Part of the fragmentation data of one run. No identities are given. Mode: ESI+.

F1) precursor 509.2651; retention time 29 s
(492.241,100) (493.244,55)
(475.212,30) (334.160,12)
(476.211,11) (189.101,9)
(446.183,8) (509.268,8)
(432.175,8) (335.156,6)
(417.152,6) (429.153,6)
(494.244,6) (399.188,5)

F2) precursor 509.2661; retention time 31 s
(492.239,100) (493.242,35)
(475.216,27) (476.214,12)
(317.130,8) (509.266,7)
(334.155,6) (463.214,5)
(399.181,5) (446.186,5)
(303.110,5) (494.243,4)
(492.190,4) (432.172,4)

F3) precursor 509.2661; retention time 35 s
(492.239,100) (493.242,40)
(475.213,27) (494.246,10)
(476.209,9) (334.157,8)
(317.131,7) (432.171,5)
(417.149,5) (399.184,4)
(463.212,4) (446.182,4)
(509.267,4) (430.158,3)

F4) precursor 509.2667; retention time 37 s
(492.240,100) (493.243,33)
(475.214,28) (476.214,11)
(446.185,9) (317.130,9)
(494.243,8) (334.157,7)
(399.179,6) (432.168,5)
(463.209,4) (417.144,4)
(460.191,4) (458.189,3)

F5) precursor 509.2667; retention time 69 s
(492.241,100) (493.243,39)
(475.216,37) (476.216,14)
(432.168,8) (317.136,8)
(418.159,7) (494.243,7)
(416.138,6) (446.179,6)
(404.136,5) (509.268,5)
(463.212,5) (303.115,4)

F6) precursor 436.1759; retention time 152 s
(289.121,100) (156.085,55)
(192.033,35) (157.069,34)
(174.096,31) (290.127,18)
(331.136,18) (174.022,18)
(186.112,15) (130.069,13)
(146.026,12) (313.121,11)
(139.055,10) (84.045,10)

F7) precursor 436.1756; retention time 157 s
(289.122,100) (156.084,52)
(192.032,46) (174.094,43)
(157.068,41) (174.022,39)
(146.027,20) (290.126,20)
(177.055,19) (331.132,14)
(129.065,11) (130.067,10)
(313.122,10) (186.113,9)

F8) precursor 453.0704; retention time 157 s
(177.055,100) (269.034,84)
(233.012,72) (251.022,64)
(145.028,27) (287.042,23)
(124.992,21) (363.040,18)
(361.057,16) (321.027,15)
(319.046,15) (207.035,14)
(252.028,12) (345.029,12)

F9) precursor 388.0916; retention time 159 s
(177.054,100) (145.028,63)
(117.033,14) (215.053,11)
(149.060,11) (199.036,11)
(178.058,10) (269.033,10)
(251.023,9) (233.012,7)
(146.032,6) (287.045,5)
(343.136,4) (124.991,4)

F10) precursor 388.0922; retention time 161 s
(177.055,100) (145.028,60)
(117.033,17) (149.060,12)
(215.053,11) (199.036,9)
(287.045,9) (251.023,6)
(269.033,6) (178.056,6)
(233.013,5) (146.031,4)
(197.044,4) (124.991,4)

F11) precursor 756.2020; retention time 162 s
(391.099,100) (177.055,76)
(199.038,16) (215.051,11)
(373.085,9) (269.109,9)
(392.102,8) (369.117,8)
(197.041,6) (178.061,6)
(307.032,6) (145.027,5)
(314.133,5)

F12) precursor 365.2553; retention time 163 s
(177.054,100) (145.028,90)
(163.040,15) (117.034,14)
(220.098,12) (149.059,10)
(165.054,6) (115.087,5)
(129.139,5)

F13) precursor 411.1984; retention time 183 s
(411.199,100) (409.183,87)
(159.111,17) (120.080,12)
(166.084,8) (129.102,7)
(273.112,7) (203.052,7)
(213.009,5) (262.010,5)
(147.116,5)

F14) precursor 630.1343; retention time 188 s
(329.065,100) (471.090,49)
(453.080,46) (353.066,45)
(299.055,42) (403.034,40)
(413.087,33) (431.099,28)
(449.109,28) (367.013,27)
(385.023,27) (421.044,26)
(395.077,23) (383.075,22)

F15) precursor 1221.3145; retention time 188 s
(449.108,100) (611.161,72)
(329.066,43) (431.098,37)
(612.163,25) (450.111,20)
(413.087,13) (432.103,13)
(353.067,12) (383.075,11)
(330.070,10) (395.080,7)
(613.164,6) (617.147,5)

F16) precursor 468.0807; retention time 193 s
(329.066,100) (299.054,45)
(453.078,38) (367.015,33)
(353.067,31) (403.033,30)
(421.044,25) (385.027,25)
(415.035,23) (330.070,22)
(433.045,20) (397.023,17)
(395.073,13) (325.075,10)

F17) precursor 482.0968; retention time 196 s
(343.081,100) (467.094,73)
(313.071,62) (429.050,37)
(367.081,31) (395.073,31)
(417.050,28) (411.038,23)
(399.039,23) (447.058,21)
(344.085,21) (335.054,21)
(381.030,18) (409.091,17)

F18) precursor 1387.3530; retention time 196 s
(463.124,100) (445.116,54)
(464.125,28) (397.093,22)
(427.102,18) (343.083,17)
(367.083,15) (446.115,12)
(485.103,11) (409.091,9)
(368.084,6) (465.128,6)
(313.073,5) (344.086,4)

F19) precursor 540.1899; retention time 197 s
(209.082,100) (177.054,58)
(149.059,54) (181.086,35)
(210.085,20) (153.091,18)
(223.043,11) (106.041,9)
(121.066,8) (178.060,7)
(125.060,7) (150.062,7)
(313.069,7) (182.092,5)

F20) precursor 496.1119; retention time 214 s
(481.109,100) (409.088,51)
(357.097,49) (327.087,41)
(349.068,37) (463.102,35)
(207.065,31) (150.055,23)
(175.039,20) (482.104,19)
(381.099,17) (443.061,16)
(358.099,14) (335.120,12)

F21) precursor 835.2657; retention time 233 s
(331.082,100) (527.155,71)
(528.158,26) (332.084,15)
(177.057,5) (207.063,3)
(529.161,3) (329.061,3)
(159.116,2) (501.174,2)
(355.135,2)

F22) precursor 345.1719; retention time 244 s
(286.133,100) (345.170,33)
(287.135,27) (284.119,24)
(302.128,14) (272.116,10)
(273.127,10) (285.123,9)
(288.110,6) (274.132,6)
(288.141,5) (269.109,5)
(303.125,5) (258.108,4)

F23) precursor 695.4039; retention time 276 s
(367.179,100) (385.190,61)
(368.183,19) (386.195,10)
(695.404,8) (369.183,5)
(349.173,4) (287.117,3)
(251.096,3) (269.107,3)
(331.163,2) (270.181,2)
(351.216,2) (387.196,1)

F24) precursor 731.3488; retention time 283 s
(731.342,100) (729.332,7)
(569.293,5)

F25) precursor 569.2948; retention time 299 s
(569.293,100) (567.280,14)
(471.223,7) (472.218,4)

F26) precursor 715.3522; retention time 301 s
(715.352,100) (553.299,7)
(357.157,2) (554.298,2)
(321.048,1) (357.657,1)
(347.095,1) (365.107,1)
(277.212,1) (493.152,1)
(645.269,1) (421.132,1)
(555.304,1) (358.161,1)

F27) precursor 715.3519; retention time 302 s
(715.354,100) (553.301,6)
(713.338,4) (554.308,2)
(712.362,2) (277.216,2)

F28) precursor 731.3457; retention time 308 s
(645.274,100) (646.277,37)
(731.347,25) (713.337,10)
(647.279,7) (633.272,6)
(714.339,5) (483.225,5)
(615.269,3) (569.293,3)
(617.280,2) (284.129,2)
(347.097,1) (319.101,1)

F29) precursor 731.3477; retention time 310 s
(645.276,100) (646.278,31)
(731.352,20) (713.340,11)
(647.283,10) (363.093,6)
(421.131,5) (663.337,5)
(270.180,4) (633.266,4)

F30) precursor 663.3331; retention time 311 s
(663.335,100) (622.029,21)
(661.289,10) (623.045,3)
(445.263,3) (381.200,3)

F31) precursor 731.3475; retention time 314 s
(645.274,100) (646.278,37)
(731.349,21) (713.337,9)
(647.283,9) (633.274,5)
(714.340,5) (363.087,3)
(483.223,3) (299.117,3)
(648.273,3) (509.211,2)
(347.090,2) (569.298,2)

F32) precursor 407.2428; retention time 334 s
(407.241,100) (349.170,62)
(367.181,25) (331.158,11)
(347.134,9) (350.172,7)
(337.177,6) (280.092,6)
(365.144,6) (269.112,4)
(273.099,4)

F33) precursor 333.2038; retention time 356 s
(333.203,100) (258.077,14)
(128.987,7) (257.073,6)
(240.066,6) (331.157,5)
(133.102,5) (149.059,5)
(197.012,5) (105.070,4)
(239.060,4) (276.089,4)
(227.058,4) (199.064,3)

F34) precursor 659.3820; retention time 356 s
(367.180,100) (349.169,98)
(368.182,21) (350.172,21)
(659.382,20) (385.191,11)
(333.204,10) (331.157,7)
(257.071,4) (369.185,3)
(351.176,3) (258.078,3)
(276.088,3) (275.082,2)

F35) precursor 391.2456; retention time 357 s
(391.246,100) (349.169,54)
(367.177,33) (355.186,32)
(331.158,21) (258.079,12)
(333.205,10) (247.083,9)
(385.187,9) (257.072,8)
(211.064,8) (307.149,7)
(350.182,7) (245.081,7)

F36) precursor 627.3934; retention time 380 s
(333.173,100) (351.184,62)
(315.162,55) (624.032,24)
(334.179,23) (352.189,14)
(445.294,10) (316.166,10)
(625.040,8) (463.306,5)
(446.296,4) (353.183,4)
(353.251,4) (369.188,3)

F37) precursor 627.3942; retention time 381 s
(333.175,100) (351.184,62)
(315.163,40) (624.030,17)
(334.179,17) (352.185,15)
(316.166,13) (542.007,4)
(625.034,4) (337.170,3)
(371.264,3) (463.303,3)
(369.191,3) (445.298,2)

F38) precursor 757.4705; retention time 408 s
(757.471,100)

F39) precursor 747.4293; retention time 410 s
(747.431,100) (453.213,14)
(535.290,11) (536.296,5)
(454.215,5) (421.229,4)

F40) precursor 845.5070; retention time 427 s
(845.504,100) (843.491,10)
(536.287,6) (439.285,5)
(535.286,4)

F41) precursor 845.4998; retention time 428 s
(845.502,100) (535.288,6)
(843.499,5) (551.289,3)

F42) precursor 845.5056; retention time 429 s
(845.501,100) (535.289,6)
(843.483,6) (551.286,4)

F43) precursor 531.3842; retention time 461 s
(531.389,100)

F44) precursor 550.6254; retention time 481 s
(550.627,100) (353.266,5)
(199.136,4) (184.890,3)
(298.351,3)

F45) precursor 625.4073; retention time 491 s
(622.029,100) (623.032,26)
(540.006,14) (477.992,5)
(558.016,4) (475.993,3)
(393.971,3) (541.008,2)
(455.987,2) (413.979,2)
(331.953,2) (625.406,2)
(415.974,2) (559.017,1)

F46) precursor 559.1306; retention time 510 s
(559.132,100) (299.059,6)
(225.042,5) (223.063,5)
(287.012,5) (357.070,5)
(355.078,4) (301.062,4)
(281.055,4) (226.045,3)
(286.011,3) (300.065,3)

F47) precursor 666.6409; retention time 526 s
(311.297,100) (666.639,30)
(312.296,17) (643.593,6)
(309.279,5)

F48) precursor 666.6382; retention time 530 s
(311.296,100) (666.643,34)
(312.297,24) (283.263,9)
(309.273,8) (137.010,6)
(171.014,6)

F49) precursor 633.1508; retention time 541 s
(633.149,100) (357.068,9)
(355.072,6) (311.290,4)
(343.016,4) (283.265,3)
(356.073,3) (359.031,3)
(224.064,3) (301.058,3)
(360.029,3) (223.064,2)

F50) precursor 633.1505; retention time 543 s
(633.149,100) (357.066,10)
(355.070,6) (223.064,6)
(299.060,5) (356.071,4)
(225.056,4) (285.008,4)
(361.024,3) (358.070,3)
(224.064,3) (301.059,2)
(281.050,2) (373.096,2)

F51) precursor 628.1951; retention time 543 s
(355.070,100) (223.064,48)
(285.010,40) (356.071,37)
(299.062,35) (225.043,26)
(359.027,21) (371.099,19)
(281.052,15) (357.066,15)
(341.021,11) (73.047,11)
(300.062,9) (267.000,9)

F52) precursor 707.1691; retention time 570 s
(707.169,100) (356.070,6)
(355.068,5) (357.070,5)
(223.065,4) (359.031,3)
(299.060,3) (360.026,3)
(341.014,2) (373.095,2)
(371.100,2) (358.072,2)
(225.053,2) (432.091,2)

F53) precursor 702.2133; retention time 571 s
(355.070,100) (356.071,41)
(285.010,34) (299.065,33)
(223.064,32) (371.102,27)
(341.016,25) (359.028,24)
(225.044,23) (429.088,19)
(281.050,17) (300.063,14)
(357.064,13) (360.027,12)

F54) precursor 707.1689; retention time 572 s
(707.168,100) (357.067,8)
(356.072,4) (355.069,4)
(299.062,4) (223.062,3)
(361.027,3) (285.011,3)
(431.089,3) (358.067,2)
(225.061,2) (373.100,2)
(301.057,2) (300.072,2)

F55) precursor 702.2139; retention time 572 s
(355.070,100) (223.063,45)
(299.062,43) (356.071,35)
(359.029,34) (429.089,30)
(281.050,22) (371.100,21)
(372.102,20) (341.018,19)
(357.067,17) (285.008,17)
(360.029,16) (225.042,12)

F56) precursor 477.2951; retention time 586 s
(253.043,100) (309.106,65)
(365.166,43) (254.046,22)
(366.166,14) (310.110,13)
(80.949,9) (138.130,7)
(327.119,6) (475.316,6)
(121.015,5) (271.052,5)

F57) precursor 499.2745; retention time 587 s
(499.274,100) (497.378,11)
(184.885,7) (177.086,5)

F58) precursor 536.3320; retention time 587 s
(282.279,100) (309.106,94)
(365.167,90) (253.043,41)
(499.270,26) (421.235,20)
(281.296,14) (299.304,13)
(366.169,13) (283.281,12)
(422.233,9) (254.045,9)
(310.106,8) (367.176,8)

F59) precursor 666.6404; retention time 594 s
(311.296,100) (666.636,29)
(312.295,20) (284.815,9)
(495.264,8) (283.267,6)
(310.285,6) (309.283,6)
(359.027,5) (664.475,4)
(397.228,4)

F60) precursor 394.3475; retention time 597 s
(394.347,100) (134.097,10)

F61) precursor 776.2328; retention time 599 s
(355.070,100) (299.062,42)
(356.070,39) (371.101,37)
(359.030,36) (223.063,29)
(429.090,26) (357.068,20)
(281.052,19) (285.010,19)
(300.062,14) (341.020,13)
(430.089,13) (372.102,12)

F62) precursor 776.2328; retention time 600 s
(355.070,100) (356.071,43)
(223.063,43) (371.100,39)
(299.062,39) (359.029,36)
(429.090,34) (357.068,27)
(285.010,26) (281.051,22)
(341.018,15) (430.088,14)
(149.045,14) (297.080,12)

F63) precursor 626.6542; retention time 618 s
(623.030,100) (624.034,82)
(541.005,20) (478.992,15)
(190.902,10) (559.011,9)
(393.975,9) (477.000,8)
(625.039,8) (542.012,7)
(622.036,6) (456.991,6)
(560.021,5) (455.988,5)

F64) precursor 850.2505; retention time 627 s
(355.070,100) (371.101,38)
(356.071,35) (359.028,28)
(299.062,28) (429.089,23)
(357.068,21) (223.062,19)
(285.010,17) (372.100,14)
(341.021,13) (281.049,12)
(297.082,11) (445.121,11)

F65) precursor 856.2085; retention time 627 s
(856.207,100) (355.068,30)
(357.068,24) (356.071,21)
(223.065,13) (371.101,11)
(361.026,10) (373.096,9)
(301.055,9) (431.082,7)
(372.105,7) (358.068,6)
(359.065,6) (300.068,6)

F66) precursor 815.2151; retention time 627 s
(355.069,100) (299.061,30)
(239.095,28) (281.050,24)
(356.075,23) (221.086,22)
(149.046,20) (359.027,17)
(285.011,17) (415.035,16)
(357.068,16) (300.062,15)
(360.032,13) (266.998,13)

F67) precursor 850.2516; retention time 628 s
(355.070,100) (356.071,37)
(371.101,36) (359.029,33)
(299.060,28) (429.089,26)
(357.069,25) (285.011,22)
(223.063,21) (341.018,19)
(281.051,18) (372.100,14)
(360.029,13) (445.119,13)

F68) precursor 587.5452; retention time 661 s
(587.548,100) (585.448,23)
(80.949,10) (585.397,10)
(421.229,8) (90.975,5)

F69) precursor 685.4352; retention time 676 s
(685.437,100) (190.902,4)

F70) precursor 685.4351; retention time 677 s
(685.436,100) (190.905,1)

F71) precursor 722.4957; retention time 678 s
(685.436,100) (686.439,28)
(607.393,13) (551.330,11)
(495.270,9) (663.451,5)
(608.396,5) (552.333,4)
(664.457,3) (687.444,3)
(496.268,3) (553.335,2)
(609.392,2) (665.462,1)

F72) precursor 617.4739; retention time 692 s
(559.518,100) (560.522,43)
(540.009,14) (615.576,12)
(477.987,9) (558.018,7)
(475.995,7) (393.970,6)
(455.991,6) (561.524,5)
(615.452,5) (415.978,4)
(292.924,2) (354.950,2)

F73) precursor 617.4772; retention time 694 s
(559.518,100) (560.522,36)
(540.006,20) (615.578,14)
(561.523,11) (477.994,10)
(393.968,6) (331.956,4)
(413.984,4) (615.492,3)
(415.975,3) (558.023,3)
(125.990,3) (562.516,3)

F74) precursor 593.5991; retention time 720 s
(310.311,100) (327.335,36)
(311.314,20) (309.327,19)
(328.342,11) (593.600,6)
(590.431,3) (218.922,2)
(312.320,2) (190.900,2)
(226.954,2)

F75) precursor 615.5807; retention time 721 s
(615.580,100) (158.964,1)

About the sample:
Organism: Acinonyx jubatus
Mass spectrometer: maXis
Material: Grass mix - kikuya / bermuda
Data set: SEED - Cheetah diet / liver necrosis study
